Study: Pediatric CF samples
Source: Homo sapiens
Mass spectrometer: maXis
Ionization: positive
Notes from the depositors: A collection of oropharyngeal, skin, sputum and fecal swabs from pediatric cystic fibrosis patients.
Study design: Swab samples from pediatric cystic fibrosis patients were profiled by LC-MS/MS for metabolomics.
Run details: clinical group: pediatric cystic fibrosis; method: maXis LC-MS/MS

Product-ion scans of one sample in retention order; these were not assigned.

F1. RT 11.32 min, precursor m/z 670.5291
195.1195 4
283.2551 2
301.1775 2
307.2565 3
323.2590 10
325.1899 3
365.1323 7
366.1351 3
383.2193 7
385.2377 10
387.2435 7
501.3832 2
534.4138 4
535.4196 3
667.4811 4
667.5558 3
668.4885 6
670.5284 100

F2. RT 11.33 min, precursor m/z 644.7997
115.0726 50
117.0872 100
157.1172 71
175.1305 73
233.1706 69
244.1584 54
309.2751 49
389.2522 78
438.2937 35
447.2950 69
485.3326 40
505.3352 82
507.3974 59
508.4062 44
563.3728 87
564.3807 51
621.4163 83
641.4800 51

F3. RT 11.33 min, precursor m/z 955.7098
99.0745 17
115.0699 28
117.0861 32
157.1188 63
159.1315 19
175.1284 84
215.1490 40
233.1722 100
273.1844 20
291.2126 24
389.2670 23
447.2939 33
613.5353 20
614.4481 19
672.4807 17
679.4664 19
952.7600 19
955.7074 91

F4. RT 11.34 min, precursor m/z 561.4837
149.1285 3
150.1334 3
155.0860 3
193.0764 3
233.1137 5
241.1182 3
249.0980 3
255.2324 10
262.2567 5
279.2281 3
282.2721 4
306.1789 3
333.2777 7
334.2710 3
337.1005 3
349.2663 4
559.4363 31
561.4839 100

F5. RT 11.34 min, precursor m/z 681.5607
284.2657 4
337.1016 42
338.1040 7
365.1330 100
366.1385 15
401.2277 6
679.5465 23
681.5613 70

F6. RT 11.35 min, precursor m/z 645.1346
115.0712 38
117.0864 72
157.1176 39
175.1275 65
233.1711 100
255.1516 26
255.2274 35
283.2579 23
291.2178 27
331.2083 38
387.2325 48
389.2504 58
447.2901 64
505.3344 46
507.4027 22
559.4260 25
563.3749 50
643.4883 94

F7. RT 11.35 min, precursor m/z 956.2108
117.0865 75
157.1228 45
159.1337 42
175.1319 84
186.1213 38
233.1693 74
291.2139 31
299.7250 31
309.2276 33
357.7695 28
365.1363 41
465.3447 28
505.3291 35
621.4148 31
679.4585 34
732.5491 29
954.6775 32
956.2092 100

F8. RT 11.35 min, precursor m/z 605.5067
111.1132 4
151.1452 4
227.1952 4
247.2418 5
261.1088 5
265.2526 7
305.1664 6
311.2945 6
319.1846 33
321.2389 16
323.2512 45
324.2599 10
365.1325 10
366.1436 4
602.5052 5
603.4582 12
603.4972 22
605.5103 100

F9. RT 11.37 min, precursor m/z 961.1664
117.0861 15
175.1298 16
186.1215 20
215.1408 20
244.1629 19
273.1863 21
302.2072 26
447.3085 15
505.3342 15
563.3817 15
621.4188 17
679.4590 26
737.5043 21
957.6716 16
958.1879 63
958.6947 71
959.1954 59
961.1704 100

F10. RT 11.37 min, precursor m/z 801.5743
115.0728 39
117.0851 100
175.1330 68
215.1406 34
233.1784 62
234.1693 34
244.1605 37
291.2147 38
292.2323 34
409.2657 34
447.2957 71
505.3443 63
563.3937 33
621.4094 42
679.4633 56
737.4993 34
798.6135 35
799.5800 73

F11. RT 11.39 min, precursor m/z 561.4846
137.1270 6
207.0911 6
217.1898 8
225.0702 8
233.1064 8
249.2339 6
255.2322 10
264.1646 7
264.2683 25
265.2619 7
273.1798 6
283.2627 10
297.2549 7
323.2836 6
333.2705 18
440.3417 7
559.4286 31
561.4850 100

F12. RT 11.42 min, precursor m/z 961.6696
115.0714 19
157.1191 22
186.1205 28
206.1388 19
233.1712 23
244.1621 32
264.1782 22
302.2065 28
447.2921 23
563.3757 22
621.4182 22
679.4596 25
737.5106 19
958.1843 73
958.6829 100
959.1882 59
959.6774 41
961.6690 84

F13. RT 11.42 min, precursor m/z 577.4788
137.0906 6
151.0921 4
227.1982 100
228.2010 20
229.2010 5
261.1086 4
319.2184 15
320.2231 7
321.2382 5
337.1049 6
338.1063 4
365.1314 4
574.4607 4
575.4645 43
577.4774 38

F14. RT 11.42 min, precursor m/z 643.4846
117.0871 76
157.1172 62
175.1295 100
233.1739 76
291.2114 34
313.1988 26
331.2081 24
387.2412 23
389.2506 66
447.2921 80
448.2931 27
487.3213 23
503.3187 33
505.3307 89
563.3716 63
621.4108 42
641.4784 37
643.4869 69

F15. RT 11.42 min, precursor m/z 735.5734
117.0864 6
151.1075 6
217.1588 6
257.1975 6
283.2598 21
284.2686 11
297.2789 13
301.1957 6
323.1814 8
343.2333 6
435.3020 17
447.2908 10
453.2999 6
599.4580 7
721.5299 6
733.5323 6
733.5686 8
735.5726 100

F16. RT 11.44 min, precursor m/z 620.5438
227.1979 100
228.2021 16
307.1859 7

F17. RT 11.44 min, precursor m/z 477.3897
131.0857 6
132.9857 10
329.1961 9
333.2759 11
387.2798 5
456.3332 8
472.0926 8
475.2765 13
475.4123 7
477.3892 100

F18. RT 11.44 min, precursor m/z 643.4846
115.0695 19
117.0863 58
157.1186 45
175.1292 68
233.1722 70
291.2129 48
351.2243 17
389.2481 67
390.2559 17
447.2920 100
495.3173 17
505.3314 72
506.3377 21
563.3774 52
621.4135 46
641.4863 31
641.5182 37
643.4878 65

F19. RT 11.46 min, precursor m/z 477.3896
97.0942 4
148.0716 5
149.1322 4
151.1451 4
154.1248 5
156.0931 4
165.0606 3
167.1032 5
333.2760 12
334.2760 5
339.1212 3
474.3991 4
475.2860 7
477.3882 100

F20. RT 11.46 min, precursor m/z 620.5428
227.1974 100
228.2004 17
307.1822 4
319.1879 4

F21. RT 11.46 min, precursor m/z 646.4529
117.0861 73
175.1313 94
186.1213 34
233.1704 77
291.2128 34
331.2085 48
337.0997 59
389.2489 85
409.2673 32
409.7677 28
438.2870 33
447.2901 100
505.3336 68
563.3761 59
564.3739 36
621.4129 53
643.4762 52
644.4967 48

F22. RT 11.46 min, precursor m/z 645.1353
115.0707 31
117.0877 55
157.1185 24
175.1283 60
186.1227 42
233.1717 100
273.1813 31
291.2146 42
313.1948 27
389.2495 86
409.2626 27
447.2902 63
503.3148 25
505.3333 78
561.3554 25
563.3707 52
621.4167 52
643.4824 55

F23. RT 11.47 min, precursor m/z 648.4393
117.0867 9
175.1276 6
233.1738 7
273.1829 4
291.2152 5
337.1032 100
338.1015 14
371.2400 5
389.2472 12
409.2649 6
447.2903 16
467.3078 6
505.3348 12
563.3739 10
621.4221 10
622.4219 5
645.5057 7
648.4393 27

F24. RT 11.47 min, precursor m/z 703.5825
239.1423 5
309.2787 100
310.2789 24
311.2932 9
365.1360 60
366.1440 8
393.2925 29
394.3015 7
615.5316 11
635.4613 14
636.4745 7
701.5256 8
703.5804 60

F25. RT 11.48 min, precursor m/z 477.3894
125.0917 1
135.1106 1
136.9968 1
151.1527 1
184.8835 1
185.1087 2
199.1698 1
249.2445 1
333.2715 13
334.2771 3
374.3062 1
475.2502 1
475.2890 2
477.3893 100

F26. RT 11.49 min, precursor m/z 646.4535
115.0717 27
117.0871 54
175.1306 48
186.1193 28
233.1708 100
264.1798 27
380.2455 28
389.2488 69
409.2647 29
438.2826 28
447.2913 63
448.2943 24
505.3373 65
563.3768 63
621.4166 63
622.4195 26
643.4905 47
644.4858 31

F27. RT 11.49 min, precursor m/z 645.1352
117.0879 75
157.1173 48
175.1295 57
186.1200 34
215.1416 30
233.1713 87
244.1615 20
273.1791 38
291.2117 29
313.1948 29
389.2498 54
447.2926 100
467.3062 24
505.3340 79
506.3363 24
563.3767 50
621.4179 56
643.4854 56

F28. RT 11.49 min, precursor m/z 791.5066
337.1020 100
338.1074 17
477.3882 40
478.3933 12

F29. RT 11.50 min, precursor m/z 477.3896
167.1003 2
179.1663 1
265.2518 1
333.2735 20
334.2756 5
477.3889 100

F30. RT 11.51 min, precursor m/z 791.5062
337.1028 100
338.1064 21
477.3899 40
478.3935 15
